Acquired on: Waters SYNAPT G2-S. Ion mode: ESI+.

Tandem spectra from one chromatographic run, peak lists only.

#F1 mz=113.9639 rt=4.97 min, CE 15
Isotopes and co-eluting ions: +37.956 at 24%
[67.064,100]

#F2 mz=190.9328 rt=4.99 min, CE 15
[104.961,95]; [114.974,86]; [133.931,86]; [135.045,100]; [174.880,90]

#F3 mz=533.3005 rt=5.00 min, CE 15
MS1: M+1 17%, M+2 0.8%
[129.103,43]; [137.000,36]; [165.051,33]; [165.057,32]; [179.154,28]; [245.153,71]; [270.184,31]; [279.106,32]; [281.043,39]; [285.297,100]; [296.307,44]; [302.809,33]; [334.805,32]; [357.035,25]; [362.054,24]; [366.738,22]; [366.762,28]; [373.215,25]; [389.712,22]; [415.771,26]; [418.729,31]; [419.148,24]; [419.718,26]; [419.956,22]; [420.735,35]; [420.767,39]; [432.759,54]; [434.878,26]; [442.041,26]; [452.724,35]; [457.697,21]; [473.715,24]; [489.782,53]; [493.735,29]; [511.283,28]; [521.900,24]

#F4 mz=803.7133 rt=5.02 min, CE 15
[67.097,24]; [120.080,100]; [135.120,38]; [136.075,43]; [170.155,29]; [186.122,22]; [210.849,24]; [218.112,25]; [235.145,34]; [265.226,27]; [281.252,41]; [316.149,24]; [320.116,24]; [391.876,33]; [416.652,36]; [417.217,24]; [417.887,31]; [427.035,33]; [431.689,35]; [442.331,27]; [469.236,43]; [479.467,34]; [495.732,24]; [524.918,37]; [564.416,35]; [571.829,26]; [636.935,27]; [650.333,26]; [650.556,34]; [657.383,28]; [692.505,24]; [721.663,31]; [724.302,42]; [754.690,32]; [756.734,27]; [761.348,22]

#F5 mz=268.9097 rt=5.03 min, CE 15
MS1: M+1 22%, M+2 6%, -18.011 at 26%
[85.082,40]; [85.868,38]; [124.956,79]; [130.908,57]; [132.903,50]; [150.916,55]; [159.012,40]; [160.883,43]; [163.995,50]; [169.077,64]; [176.018,38]; [177.017,90]; [188.861,43]; [191.927,100]; [192.870,62]; [193.873,62]; [194.901,36]; [198.925,36]; [207.880,81]; [212.867,40]; [216.945,76]; [224.868,71]; [227.887,64]; [234.048,69]; [248.828,43]; [266.020,38]

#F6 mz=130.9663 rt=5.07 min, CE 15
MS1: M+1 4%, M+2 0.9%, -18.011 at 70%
[98.963,73]; [115.964,100]

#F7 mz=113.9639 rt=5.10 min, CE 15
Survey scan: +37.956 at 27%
[59.891,61]; [64.038,49]; [76.011,100]; [78.007,49]; [108.852,85]

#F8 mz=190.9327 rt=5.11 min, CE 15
[99.860,57]; [107.050,67]; [113.961,39]; [115.053,64]; [132.893,33]; [132.903,90]; [132.911,51]; [133.908,76]; [135.045,76]; [159.016,100]

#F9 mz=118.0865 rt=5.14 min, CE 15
[93.043,100]; [118.083,91]

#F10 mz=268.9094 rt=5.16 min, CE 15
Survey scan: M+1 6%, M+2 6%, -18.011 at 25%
[51.958,25]; [58.084,37]; [69.900,67]; [83.946,34]; [103.070,100]; [109.931,24]; [121.985,30]; [128.065,50]; [129.077,25]; [131.994,50]; [132.908,43]; [134.830,37]; [137.939,25]; [147.111,26]; [150.162,24]; [158.886,43]; [162.978,25]; [174.903,26]; [175.015,36]; [180.939,36]; [180.960,80]; [190.926,31]; [196.863,41]; [205.236,30]; [208.151,49]; [210.882,36]; [211.099,24]; [216.826,26]; [228.886,61]; [231.278,37]; [248.232,25]; [251.047,25]; [251.820,64]; [251.907,62]; [255.867,39]; [265.278,38]

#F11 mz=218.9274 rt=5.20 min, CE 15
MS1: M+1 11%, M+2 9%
[55.935,30]; [116.910,36]; [120.954,100]; [134.083,74]; [143.073,38]; [178.076,30]; [180.947,62]

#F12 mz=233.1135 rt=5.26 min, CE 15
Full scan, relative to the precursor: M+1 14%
[87.060,7]; [116.910,8]; [120.957,9]; [122.971,5]; [131.915,13]; [132.081,9]; [132.904,100]; [132.970,6]; [133.905,12]; [133.911,23]; [136.932,10]; [147.912,23]; [149.905,34]; [150.915,87]; [151.911,8]; [151.922,5]; [152.950,6]; [156.891,11]; [166.923,10]; [167.918,47]; [168.923,7]; [169.924,10]; [169.932,5]; [175.847,5]; [175.921,6]; [190.045,9]; [191.940,8]; [195.916,9]; [209.867,7]; [210.882,7]; [222.842,5]; [233.116,10]
